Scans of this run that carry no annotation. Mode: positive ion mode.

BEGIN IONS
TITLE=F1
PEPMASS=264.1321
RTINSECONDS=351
103.0292 739
107.0859 999
131.0032 509
135.0489 529
146.0827 539
161.9970 500
162.9475 559
189.0031 490
203.0271 539
216.0769 609
230.2086 519
231.9471 639
244.9560 629
246.9555 509
END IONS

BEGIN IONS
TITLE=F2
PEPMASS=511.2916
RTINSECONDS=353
104.1071 376
115.0392 209
149.0667 246
184.0715 516
195.0972 237
235.1386 237
299.1564 228
306.8945 237
329.0941 256
352.3599 209
395.8670 270
408.8850 232
472.0602 251
511.2870 999
END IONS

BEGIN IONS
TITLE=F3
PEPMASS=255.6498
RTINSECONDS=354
98.9778 561
104.1074 965
135.0790 640
136.0331 584
142.0200 573
149.0619 561
156.0431 584
184.0727 999
196.0012 573
234.9486 775
239.9176 550
240.0347 561
242.8966 741
245.0184 573
END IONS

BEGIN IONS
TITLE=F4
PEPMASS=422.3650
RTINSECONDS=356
100.9743 760
154.9715 774
166.0599 788
261.9608 760
269.3030 689
297.0890 816
299.7208 887
311.2338 774
314.0261 802
347.1448 703
355.2630 873
357.3571 788
419.3823 760
420.3474 999
END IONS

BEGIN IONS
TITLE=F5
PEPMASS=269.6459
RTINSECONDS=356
105.0682 599
135.0780 999
139.0256 659
139.1100 589
148.0388 629
148.9817 569
157.0384 719
158.0419 579
158.9960 869
162.0527 579
180.9612 679
185.0103 719
192.1000 689
242.9740 579
END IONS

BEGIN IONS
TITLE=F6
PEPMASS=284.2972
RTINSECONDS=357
90.9892 592
98.9380 511
121.0634 650
136.9297 581
149.0179 673
154.9437 546
163.9952 709
168.9582 534
181.9844 557
184.0674 999
214.1600 662
216.8842 546
251.9088 709
279.1137 569
END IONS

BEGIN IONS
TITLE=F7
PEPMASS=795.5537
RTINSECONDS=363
104.1060 196
244.1100 188
281.9691 245
354.3338 232
378.1896 200
437.1931 236
438.1973 265
439.2340 241
463.3326 184
475.5105 184
539.7669 204
568.3795 204
692.7346 196
795.5446 999
END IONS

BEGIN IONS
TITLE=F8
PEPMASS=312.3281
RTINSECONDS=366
97.1009 391
118.9155 374
130.9979 565
146.1693 478
165.0695 408
181.1753 434
185.0807 625
194.9499 408
244.9467 400
259.3022 400
296.2916 643
297.3256 382
310.3116 773
312.3308 999
END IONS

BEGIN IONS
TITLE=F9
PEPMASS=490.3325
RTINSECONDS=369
94.0000 234
142.0553 389
162.1184 251
184.0706 372
195.0009 309
207.1513 255
326.2825 234
328.6609 268
383.2616 238
426.1766 242
431.2537 999
432.2648 284
445.2325 297
488.4320 347
END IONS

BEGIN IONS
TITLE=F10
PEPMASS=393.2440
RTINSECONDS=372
104.1076 432
131.0867 531
199.0032 504
199.8402 486
203.1150 423
288.8541 441
298.3109 999
299.3113 585
328.3080 450
332.3894 486
352.3189 414
362.3044 450
367.2084 468
375.1981 414
END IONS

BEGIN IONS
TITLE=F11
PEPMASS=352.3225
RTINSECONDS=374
78.9248 479
106.0958 353
107.0835 344
163.1072 437
196.8813 495
232.0645 369
232.9410 411
257.9547 487
312.9088 428
313.1953 403
321.3811 378
322.2125 361
335.3064 470
338.3371 999
END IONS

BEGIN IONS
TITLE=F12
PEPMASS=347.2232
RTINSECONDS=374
118.0837 140
121.0085 160
159.1134 144
178.1356 195
185.0151 153
194.0146 144
205.1432 169
268.2978 147
284.2957 147
284.3277 179
285.2944 144
298.3052 999
299.3107 271
345.3498 249
END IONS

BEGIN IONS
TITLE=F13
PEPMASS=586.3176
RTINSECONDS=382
104.1038 296
128.0618 185
146.9823 279
184.0726 261
265.0892 223
273.0439 261
327.2870 380
328.2823 289
383.2420 195
452.7204 209
459.2439 999
460.2475 237
518.3157 327
519.3387 237
END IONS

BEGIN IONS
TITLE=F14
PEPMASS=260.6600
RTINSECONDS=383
104.1081 401
112.9881 999
118.9215 976
136.9288 527
154.9418 496
159.0787 393
162.9400 440
174.9476 559
184.0760 543
190.9604 755
220.0300 401
226.0191 456
236.9781 425
241.0154 472
END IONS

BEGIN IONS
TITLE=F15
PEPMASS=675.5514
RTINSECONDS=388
104.1060 113
156.0423 197
264.2669 293
445.7614 121
502.4952 476
503.3483 113
503.4992 318
504.3389 255
520.5068 999
521.5101 811
522.5109 199
564.7869 106
600.4698 116
600.5152 127
END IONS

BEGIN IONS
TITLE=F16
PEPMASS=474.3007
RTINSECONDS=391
104.1060 202
120.9673 314
132.1031 314
176.9912 999
184.0681 327
188.0145 179
236.1478 269
279.1606 170
284.3118 189
339.2890 166
351.2775 285
431.2515 512
432.2527 247
433.2680 202
END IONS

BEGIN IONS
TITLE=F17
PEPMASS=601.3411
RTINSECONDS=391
98.9847 153
100.1346 89
104.1075 160
155.0109 194
210.1018 89
285.2751 120
325.1654 93
327.2851 91
341.3038 999
342.3028 306
343.3127 103
472.2113 93
488.2242 88
504.2508 89
END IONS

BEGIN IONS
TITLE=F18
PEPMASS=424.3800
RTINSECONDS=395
107.0869 561
121.1007 917
131.0819 489
175.1543 500
185.1401 561
205.0583 581
226.0149 510
249.1606 489
268.2659 550
290.9026 713
298.8948 571
370.8799 500
383.1898 999
422.3547 999
END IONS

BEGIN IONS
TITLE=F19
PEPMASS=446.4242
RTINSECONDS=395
137.0649 211
142.9336 211
146.1195 219
155.1104 215
223.1476 249
270.1652 228
284.2929 325
318.3016 236
335.3473 270
338.3443 228
363.0843 215
382.3600 219
384.3817 999
385.3869 531
END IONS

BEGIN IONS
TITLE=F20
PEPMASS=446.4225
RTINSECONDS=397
104.1041 363
112.9856 370
141.0639 384
154.9369 384
213.1167 398
243.1477 468
268.1196 461
300.2307 384
341.3659 405
363.0732 461
365.2139 391
384.3811 999
385.3837 587
437.1900 489
END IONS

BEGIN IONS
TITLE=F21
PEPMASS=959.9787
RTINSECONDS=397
291.2286 343
331.1817 306
365.2937 306
375.2366 306
453.3053 320
464.3267 365
502.8527 336
506.3095 320
508.3862 999
509.2913 320
510.3618 775
511.3640 410
516.1414 343
903.3225 328
END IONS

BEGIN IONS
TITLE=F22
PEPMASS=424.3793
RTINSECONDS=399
95.0850 317
113.0490 351
150.1005 407
171.1059 344
175.1097 338
184.0701 606
188.0855 317
195.1444 379
242.0634 386
277.1009 317
313.2055 331
334.8634 344
377.1693 379
424.3740 999
END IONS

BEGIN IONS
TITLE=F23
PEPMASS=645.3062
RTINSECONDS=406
213.1340 162
214.9947 196
216.9850 224
243.0421 153
265.2805 153
285.1676 156
286.9879 679
302.1740 176
465.2347 999
466.2368 244
478.8428 162
481.2599 179
520.5292 204
550.2607 159
END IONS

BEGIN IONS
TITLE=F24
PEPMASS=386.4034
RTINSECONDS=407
162.9526 207
180.0925 200
184.0683 166
193.0548 170
195.0441 200
212.2414 197
230.1661 187
237.0331 166
274.1748 190
324.3232 364
324.3598 364
325.3609 279
384.3754 180
386.3976 999
END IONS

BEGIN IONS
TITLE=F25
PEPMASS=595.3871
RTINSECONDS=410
104.1102 210
126.1047 134
149.0959 123
161.0896 131
163.1104 123
259.2223 152
306.1913 134
310.9113 126
317.0612 139
394.2938 155
452.7891 136
493.7159 131
556.9158 129
595.3802 999
END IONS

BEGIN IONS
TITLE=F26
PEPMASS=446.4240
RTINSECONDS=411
189.0140 124
284.2954 237
290.1739 114
299.1288 116
315.1973 116
331.8781 114
338.3445 120
342.8705 118
384.3824 851
385.3837 293
386.3892 116
432.3184 140
444.3785 122
446.4185 999
END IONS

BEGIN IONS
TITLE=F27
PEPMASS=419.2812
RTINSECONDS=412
149.1346 118
158.1169 90
191.9786 107
197.9997 101
228.1820 105
280.0984 109
289.2122 96
293.1351 232
302.6927 133
312.3188 96
326.3474 99
354.2962 96
389.2345 99
419.2750 999
END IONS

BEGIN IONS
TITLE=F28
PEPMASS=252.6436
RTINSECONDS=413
98.0026 239
118.9195 535
119.0870 268
122.9133 225
136.0052 249
136.9302 679
147.1303 268
154.9398 999
172.9493 368
192.9552 502
201.9403 301
207.1371 234
216.9402 225
234.9470 344
END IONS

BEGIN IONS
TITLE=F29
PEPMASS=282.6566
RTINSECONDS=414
112.9898 597
119.0782 395
163.0137 395
184.0726 937
210.0961 534
216.1090 479
230.1211 437
231.1204 999
243.1259 416
244.1302 451
245.1054 395
246.1198 423
252.1317 833
261.1310 395
END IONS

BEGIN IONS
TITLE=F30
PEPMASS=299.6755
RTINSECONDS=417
112.9929 671
130.9968 374
131.0160 427
136.9298 366
154.9428 663
160.1316 366
180.9637 496
184.0728 999
211.9914 397
212.0291 366
249.9462 397
251.1204 496
260.7421 420
283.2663 374
END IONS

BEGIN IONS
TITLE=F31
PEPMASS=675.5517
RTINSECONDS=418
155.0853 55
156.0437 114
180.0978 60
264.2667 151
281.2611 68
376.0957 52
488.4743 52
502.4944 224
503.5027 138
520.5058 999
521.5115 409
522.5081 55
536.4902 99
601.4867 70
END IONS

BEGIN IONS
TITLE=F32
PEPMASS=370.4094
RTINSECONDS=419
119.0910 203
136.9344 373
141.1251 203
175.1910 253
202.2190 382
210.8634 207
211.9826 230
231.2506 290
236.1734 281
258.2808 221
300.1579 258
311.2905 304
312.3295 221
370.4039 999
END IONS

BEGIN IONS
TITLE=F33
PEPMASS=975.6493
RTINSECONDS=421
104.1046 170
153.1298 196
312.3257 151
407.2132 135
466.3284 999
467.3278 418
468.3248 151
506.3839 167
510.2898 299
510.3887 797
511.3222 283
511.4000 296
514.3213 151
515.2916 157
END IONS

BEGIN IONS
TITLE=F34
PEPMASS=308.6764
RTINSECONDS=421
101.9499 653
149.1272 555
166.0828 555
171.0329 592
184.0708 567
210.9626 999
223.0316 580
235.9840 604
249.0193 604
252.0762 580
260.1706 728
280.0784 752
286.9384 752
291.1604 567
END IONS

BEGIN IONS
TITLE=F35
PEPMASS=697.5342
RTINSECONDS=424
184.0712 321
191.0703 178
257.2307 156
346.1818 159
538.4920 159
542.4843 239
543.4902 274
544.5102 999
545.5103 220
557.5159 207
558.5167 321
560.4988 210
574.3773 200
640.4592 716
END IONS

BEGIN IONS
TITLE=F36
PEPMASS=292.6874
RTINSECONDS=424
112.9910 325
113.0341 305
136.9331 600
154.9362 413
172.9508 689
184.0768 812
210.9686 999
233.1419 315
254.9962 354
257.0808 266
261.0504 310
269.8776 330
275.1770 443
284.1775 266
END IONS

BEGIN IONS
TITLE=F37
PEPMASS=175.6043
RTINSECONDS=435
84.0504 550
88.9163 371
105.0662 595
112.9688 314
113.9645 135
130.1344 528
131.0025 516
133.0754 999
137.0744 146
138.9602 494
156.9595 797
158.9686 348
END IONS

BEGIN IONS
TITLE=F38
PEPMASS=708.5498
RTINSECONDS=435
119.0848 480
162.0731 500
184.0648 567
204.8650 461
273.1882 500
337.1714 461
410.3446 624
419.2990 509
531.5506 480
556.4984 999
580.4306 490
582.8914 557
585.5307 576
595.3270 519
END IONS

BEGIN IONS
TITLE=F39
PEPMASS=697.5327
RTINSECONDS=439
265.2771 295
307.6821 295
511.1956 306
526.4948 666
526.5311 333
542.4891 999
544.5078 835
556.5027 464
557.5022 459
558.5085 366
560.4974 360
640.4638 562
641.4620 426
695.3865 622
END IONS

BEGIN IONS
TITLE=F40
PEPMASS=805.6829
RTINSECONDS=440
93.0766 104
123.8720 100
181.0841 92
184.0716 999
185.0739 155
261.2303 122
280.2648 90
311.6898 102
354.2624 90
503.3160 94
590.9373 98
640.5330 96
665.7081 92
670.2471 96
END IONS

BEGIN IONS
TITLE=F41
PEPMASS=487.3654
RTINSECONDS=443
184.2089 107
189.1588 109
201.8412 132
256.2594 400
256.2823 113
257.2668 128
267.2862 111
276.1941 113
306.2604 107
340.2346 105
370.8912 107
372.1410 128
437.3184 115
487.3589 999
END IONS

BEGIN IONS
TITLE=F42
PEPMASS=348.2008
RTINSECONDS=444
123.1161 461
154.8303 560
165.0898 494
219.1764 801
223.0435 494
235.1536 494
239.2461 538
268.1258 571
271.0289 461
285.1641 999
303.1875 549
317.1443 911
321.0856 483
346.3260 472
END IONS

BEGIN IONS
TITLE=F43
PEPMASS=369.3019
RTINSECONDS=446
105.0676 538
119.0868 472
125.1304 461
130.9842 450
149.0145 516
183.1187 516
212.2377 571
230.2538 648
285.3155 527
290.8857 494
313.2080 483
327.2851 450
331.2151 999
331.2552 692
END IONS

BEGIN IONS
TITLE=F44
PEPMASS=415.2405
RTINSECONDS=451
134.8941 218
145.1035 245
151.8184 229
229.1536 214
265.0862 210
295.1932 381
299.1873 214
313.2023 999
314.2079 533
331.2152 812
331.2697 218
339.2267 241
345.1926 222
367.1938 369
END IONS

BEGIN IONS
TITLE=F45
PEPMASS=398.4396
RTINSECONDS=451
135.1067 70
183.0057 62
229.1656 67
230.2470 89
234.0936 61
236.0758 69
240.1732 62
251.1930 62
258.2797 90
261.1234 78
286.3084 95
295.1928 100
367.1927 63
398.4346 999
END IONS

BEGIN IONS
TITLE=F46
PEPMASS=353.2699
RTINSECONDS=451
93.0728 475
96.0824 466
134.9909 458
137.0810 408
142.1311 425
154.9440 400
186.9059 491
190.0926 549
267.1704 691
284.2913 441
296.1945 541
311.1856 441
313.2057 999
331.2103 441
END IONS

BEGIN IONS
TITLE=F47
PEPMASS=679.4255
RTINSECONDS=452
348.1948 65
349.1993 30
350.2562 157
350.7568 84
351.2274 53
352.2342 47
353.2645 999
354.2706 89
503.4995 43
520.5055 52
521.5155 44
542.4898 39
543.4916 45
679.4156 425
END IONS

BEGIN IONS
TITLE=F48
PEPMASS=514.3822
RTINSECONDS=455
112.0259 144
133.1005 88
187.1485 88
231.1418 271
331.2136 115
348.1932 207
348.6999 146
349.2460 124
350.2577 999
350.7589 410
351.2581 149
352.7562 130
477.2217 86
482.3756 91
END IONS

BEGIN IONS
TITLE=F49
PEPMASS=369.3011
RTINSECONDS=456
112.0252 588
116.9866 338
131.0030 328
131.0936 276
155.0831 317
177.9920 437
207.1029 276
223.0501 442
250.0974 276
313.2048 999
316.1163 297
331.2108 406
367.1926 905
369.2958 791
END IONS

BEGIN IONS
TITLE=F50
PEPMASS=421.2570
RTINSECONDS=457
107.0860 528
117.0683 550
139.0418 505
146.9881 584
147.1161 550
171.1138 999
181.0202 573
201.1695 595
215.0549 528
247.1025 517
250.2516 517
302.2019 505
329.2025 539
331.2150 842
END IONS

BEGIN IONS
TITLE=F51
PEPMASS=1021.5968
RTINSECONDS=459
202.1071 128
358.1781 120
367.1913 290
368.2036 146
368.2494 120
385.2156 165
389.2632 272
548.2844 124
691.3115 999
691.3811 220
692.3117 701
693.3164 137
693.4266 122
697.4725 263
END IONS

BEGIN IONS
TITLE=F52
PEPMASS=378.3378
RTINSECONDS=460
105.0804 398
112.0363 382
121.1031 656
130.9980 601
183.1269 406
213.1225 367
219.1784 367
227.1439 359
296.1968 375
307.1421 406
311.1912 999
312.1996 390
313.2407 390
332.2879 367
END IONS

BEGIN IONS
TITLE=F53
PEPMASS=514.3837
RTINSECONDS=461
223.0491 32
231.1415 101
313.2029 28
331.2126 30
348.1955 32
348.6948 34
350.2080 29
350.2570 999
350.7585 439
351.2584 145
352.2570 27
358.2596 29
359.2643 26
514.3841 28
END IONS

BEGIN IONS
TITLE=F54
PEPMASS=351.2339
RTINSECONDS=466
101.0742 528
107.0817 413
149.1296 432
177.9942 999
179.1387 442
195.9996 864
204.1365 432
211.9971 471
229.1112 528
237.1648 413
281.1712 461
293.2002 682
294.2194 471
318.1559 413
END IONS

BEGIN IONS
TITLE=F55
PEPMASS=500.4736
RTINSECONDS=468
74.0004 87
159.9841 98
196.0023 154
200.2004 224
214.0191 103
244.2272 999
245.2280 172
262.2362 108
283.1927 95
283.2640 753
284.2636 257
438.4352 91
439.4284 111
500.4675 883
END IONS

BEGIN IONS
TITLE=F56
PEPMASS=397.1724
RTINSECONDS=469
147.1154 785
149.0885 434
177.9981 372
191.1045 999
196.0063 365
245.1240 351
271.2129 365
280.0918 420
356.1429 420
365.1411 455
374.1391 379
378.2746 655
379.2979 462
395.3499 393
END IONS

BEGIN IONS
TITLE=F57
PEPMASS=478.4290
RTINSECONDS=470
98.9717 83
119.0846 74
137.0905 62
156.1771 61
185.0643 72
195.9480 60
200.1994 999
201.2026 155
207.1084 58
252.1508 78
259.0202 62
385.1135 64
398.1375 65
419.3188 69
END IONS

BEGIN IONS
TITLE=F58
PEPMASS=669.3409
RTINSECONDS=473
184.1046 361
189.0299 383
313.1179 553
351.2845 425
369.1795 723
471.2252 468
495.5632 376
532.5084 709
533.5064 425
558.2101 411
558.8165 397
613.2705 999
614.2687 574
615.2734 383
END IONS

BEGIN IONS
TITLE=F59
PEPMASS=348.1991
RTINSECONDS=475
177.0543 173
185.1317 173
203.1483 211
219.1735 999
220.1181 183
220.1788 397
237.1339 176
238.1119 199
251.1042 189
260.0933 186
317.1386 366
335.1485 384
343.2049 186
348.1957 189
END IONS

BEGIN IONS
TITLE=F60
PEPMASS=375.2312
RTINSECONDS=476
93.8883 527
117.0695 527
132.0929 406
147.1171 648
160.9886 999
192.9501 472
196.0345 461
198.9779 395
213.0383 582
277.2267 406
287.0923 450
308.9083 395
313.2020 450
337.1968 516
END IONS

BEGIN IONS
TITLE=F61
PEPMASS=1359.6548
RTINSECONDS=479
415.1185 208
467.2894 263
468.3642 189
580.4352 157
659.5588 205
691.3108 999
692.3195 657
693.3025 228
706.5713 181
721.2439 161
725.5610 307
727.2679 256
1226.9205 208
1278.1274 185
END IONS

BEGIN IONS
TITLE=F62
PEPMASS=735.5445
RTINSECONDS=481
178.0249 164
184.0730 999
185.0754 126
320.1357 103
392.2783 107
580.5016 128
580.5341 107
597.4890 231
598.5294 101
614.5090 114
678.4894 221
679.4971 122
732.5505 160
735.5357 231
END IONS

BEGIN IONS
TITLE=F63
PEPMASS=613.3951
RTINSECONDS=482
167.1028 653
190.1504 464
195.0959 551
195.1156 519
219.1104 480
219.1398 527
261.1661 629
338.3369 999
347.2425 448
354.2325 551
358.2644 724
373.2508 637
375.2362 464
567.2962 606
END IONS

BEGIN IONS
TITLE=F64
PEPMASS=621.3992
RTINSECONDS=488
148.1090 126
181.1218 129
324.1552 126
339.2085 152
369.2061 122
386.3482 131
467.2903 372
471.2827 126
515.3418 131
591.2665 131
592.2538 145
618.5335 138
619.3646 471
621.3916 999
END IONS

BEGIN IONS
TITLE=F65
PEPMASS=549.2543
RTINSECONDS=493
104.1076 245
184.0707 128
272.2539 152
313.2090 182
331.2140 216
476.2203 172
477.2237 115
477.2633 182
481.3182 125
503.2511 294
504.2487 172
521.2542 471
533.2573 135
549.2476 999
END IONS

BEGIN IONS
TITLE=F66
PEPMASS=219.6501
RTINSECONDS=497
100.9884 311
112.9911 304
131.0016 999
132.0015 165
149.0121 483
149.1314 225
151.0206 278
215.1103 225
END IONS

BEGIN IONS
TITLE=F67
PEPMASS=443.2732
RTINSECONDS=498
131.0071 234
176.0902 277
269.1791 221
299.3182 272
312.2875 212
323.2249 874
324.2484 216
341.2366 999
342.2364 329
359.2455 614
360.2494 380
378.2500 234
379.2659 216
391.1837 333
END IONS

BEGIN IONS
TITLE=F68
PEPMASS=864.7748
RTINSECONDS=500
147.0145 60
184.0732 92
200.2001 88
239.1570 50
295.2064 55
381.2954 64
465.2428 50
483.8186 50
505.2939 73
506.4532 999
507.4571 350
508.4635 116
564.4742 51
798.5873 52
END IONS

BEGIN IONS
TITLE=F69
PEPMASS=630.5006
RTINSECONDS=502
140.9671 123
284.2953 183
322.2280 114
327.1847 105
328.3203 286
329.1555 152
344.2200 127
365.2315 112
449.8312 114
550.3265 112
627.5927 107
628.5089 134
628.5435 132
630.4924 999
END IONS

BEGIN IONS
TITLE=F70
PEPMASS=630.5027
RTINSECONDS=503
104.1143 121
180.1676 104
275.1908 115
280.1456 130
328.3190 333
329.3263 134
370.3024 110
412.2506 108
451.8460 134
545.3643 104
566.0450 108
624.3187 117
627.5195 188
630.4938 999
END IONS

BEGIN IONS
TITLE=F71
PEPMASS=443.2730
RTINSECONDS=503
166.8967 152
167.0201 161
219.1373 144
256.8263 188
257.2695 144
268.9444 155
323.2233 357
324.2349 223
339.1686 167
341.2349 999
359.2469 609
360.2491 310
377.2469 141
418.3142 141
END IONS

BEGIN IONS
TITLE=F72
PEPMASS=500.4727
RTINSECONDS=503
226.9492 227
242.2463 161
281.2986 125
283.2620 926
283.3150 130
284.2650 504
311.2944 999
312.2952 233
336.2068 115
341.2421 112
344.8884 112
359.2480 134
443.3390 105
498.4854 196
END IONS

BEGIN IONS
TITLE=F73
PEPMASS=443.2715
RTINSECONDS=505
157.0979 147
209.1453 207
254.1517 153
317.2091 140
323.2234 319
324.2269 262
341.2333 999
342.2305 287
359.2433 919
359.3037 166
360.2545 361
377.2616 144
378.2623 306
382.2028 140
END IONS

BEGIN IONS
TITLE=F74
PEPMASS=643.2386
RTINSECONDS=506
163.1480 658
274.2536 579
307.2982 999
459.8278 579
462.9594 636
488.8475 579
491.2075 590
493.1401 602
495.3289 681
522.5120 658
530.9669 613
595.1832 602
611.1899 715
625.2162 602
END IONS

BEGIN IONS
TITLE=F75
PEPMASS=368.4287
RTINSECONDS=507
132.0973 140
137.0997 113
149.0689 105
170.9184 98
183.0620 98
196.0064 96
225.1574 105
254.1837 116
256.0008 134
309.0722 120
317.7835 140
331.2457 100
339.2887 120
368.4234 999
END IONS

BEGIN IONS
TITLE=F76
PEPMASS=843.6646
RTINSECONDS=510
146.9774 299
184.0744 700
226.9547 288
269.2312 288
288.9275 364
354.2515 310
375.8531 266
451.3677 282
490.8206 271
660.6024 358
784.5717 760
786.5822 288
805.6964 293
843.6610 999
END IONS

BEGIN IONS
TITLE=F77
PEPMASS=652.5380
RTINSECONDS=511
151.0915 134
173.0209 146
243.9548 121
257.1792 166
390.2598 121
405.6780 124
437.8099 126
483.7390 149
496.4514 198
514.4615 183
515.4673 129
541.1579 179
597.2227 382
652.5297 999
END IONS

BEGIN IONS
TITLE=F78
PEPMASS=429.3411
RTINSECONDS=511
117.0705 538
120.0831 547
121.1031 547
147.0918 500
150.0348 586
157.0958 528
179.9705 826
182.9628 557
215.9981 557
233.2292 999
311.2936 509
345.1823 528
345.2614 557
411.3291 605
END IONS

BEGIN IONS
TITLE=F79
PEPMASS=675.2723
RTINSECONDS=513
93.8728 226
184.0684 200
260.2365 226
333.2563 200
362.1640 234
376.2696 196
407.1362 452
431.3785 256
502.4930 287
520.5051 350
522.5225 558
537.4762 196
672.4363 211
675.2665 999
END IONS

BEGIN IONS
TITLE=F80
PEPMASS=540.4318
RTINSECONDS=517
124.1091 62
163.0950 59
221.1052 59
245.0867 83
256.2642 207
275.1606 66
285.2281 72
294.3185 65
310.3115 97
321.6781 63
472.9809 82
492.0286 71
537.3759 75
540.4246 999
END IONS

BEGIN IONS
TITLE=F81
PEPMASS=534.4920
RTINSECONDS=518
145.9313 52
191.7858 51
229.2258 48
256.2607 999
257.2643 310
350.2274 56
400.2079 51
480.5418 46
490.4636 50
507.2642 60
515.5267 46
517.5337 59
532.2251 87
532.4983 123
END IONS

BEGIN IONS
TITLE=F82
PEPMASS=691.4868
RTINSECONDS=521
156.0434 158
264.2714 217
516.5106 392
517.5168 216
534.5225 999
535.5249 576
536.4417 399
536.5359 134
537.4414 350
538.4467 156
634.4208 690
635.4208 361
636.4232 203
691.4766 201
END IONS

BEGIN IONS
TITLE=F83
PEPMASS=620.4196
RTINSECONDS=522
128.0799 592
135.1251 657
166.0879 855
226.9512 618
264.1219 657
275.1307 697
292.2270 631
341.0422 592
408.3257 605
494.3826 605
554.3688 657
609.7526 631
618.2888 578
618.5021 999
END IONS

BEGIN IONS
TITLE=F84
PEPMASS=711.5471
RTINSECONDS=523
184.0717 418
231.1542 231
540.4938 227
554.4534 364
554.5273 325
556.5049 350
558.5283 844
559.5183 325
575.5143 252
652.4295 447
654.4877 999
655.4993 353
709.4778 408
711.5435 231
END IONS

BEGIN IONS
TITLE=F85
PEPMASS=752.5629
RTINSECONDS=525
129.0542 209
145.9961 231
164.0072 657
168.0749 240
184.0736 999
185.0725 342
216.9167 240
271.2321 222
345.0837 222
517.8505 253
599.5266 218
695.4724 289
749.5632 298
752.5731 382
END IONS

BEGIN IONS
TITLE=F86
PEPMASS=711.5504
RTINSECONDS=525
184.0718 548
450.1089 283
540.5061 513
554.4506 349
556.5139 619
558.5194 999
559.5240 438
573.5184 296
574.5153 310
575.5226 310
652.4248 473
654.4817 791
655.4877 424
709.4794 331
END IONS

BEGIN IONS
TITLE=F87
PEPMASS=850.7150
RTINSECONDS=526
70.0659 170
104.1141 153
161.9310 138
182.0730 132
184.0723 999
185.0747 253
185.0994 124
207.9851 161
245.9903 138
339.1458 141
463.0283 199
564.3840 130
617.4829 127
620.8285 141
END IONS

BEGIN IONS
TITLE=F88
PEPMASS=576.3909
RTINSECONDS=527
145.0842 95
166.0907 82
171.1006 62
264.2643 56
283.2664 89
329.2744 85
377.2039 55
405.2011 55
441.2623 59
485.4244 60
553.3491 57
573.3971 57
574.4592 56
576.3837 999
END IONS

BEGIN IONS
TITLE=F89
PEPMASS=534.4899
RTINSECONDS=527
115.0712 82
153.0536 90
169.0955 87
228.2323 116
251.1709 79
256.2623 999
257.2671 247
274.2739 85
329.2455 386
416.2171 108
530.8029 109
532.3575 439
532.4153 81
532.8597 307
END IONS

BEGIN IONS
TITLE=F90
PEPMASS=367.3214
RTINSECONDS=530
133.0938 535
139.0632 500
150.1518 440
194.1091 357
201.1216 511
225.1191 583
323.2346 392
324.2326 583
326.9221 380
341.2448 999
342.2439 523
344.2606 380
359.2331 963
360.2403 428
END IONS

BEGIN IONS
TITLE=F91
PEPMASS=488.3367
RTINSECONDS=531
113.8967 218
124.0785 249
133.0854 279
178.1073 262
259.1521 188
261.1153 205
288.9291 188
331.2775 218
350.1945 214
359.3578 270
410.2582 266
423.3411 249
485.4734 240
488.3322 999
END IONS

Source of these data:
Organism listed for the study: Bryozoan and Tunicates
Instrument: maXis
Study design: Extracts of bryozoan and tunicate invertebrates from a reef were profiled by UPLC-MS/MS for molecular networking.
Preparation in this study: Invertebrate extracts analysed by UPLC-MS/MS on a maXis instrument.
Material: invertebrate extract (bryozoan or tunicate)
Method: UPLC-MS/MS, maXis
Data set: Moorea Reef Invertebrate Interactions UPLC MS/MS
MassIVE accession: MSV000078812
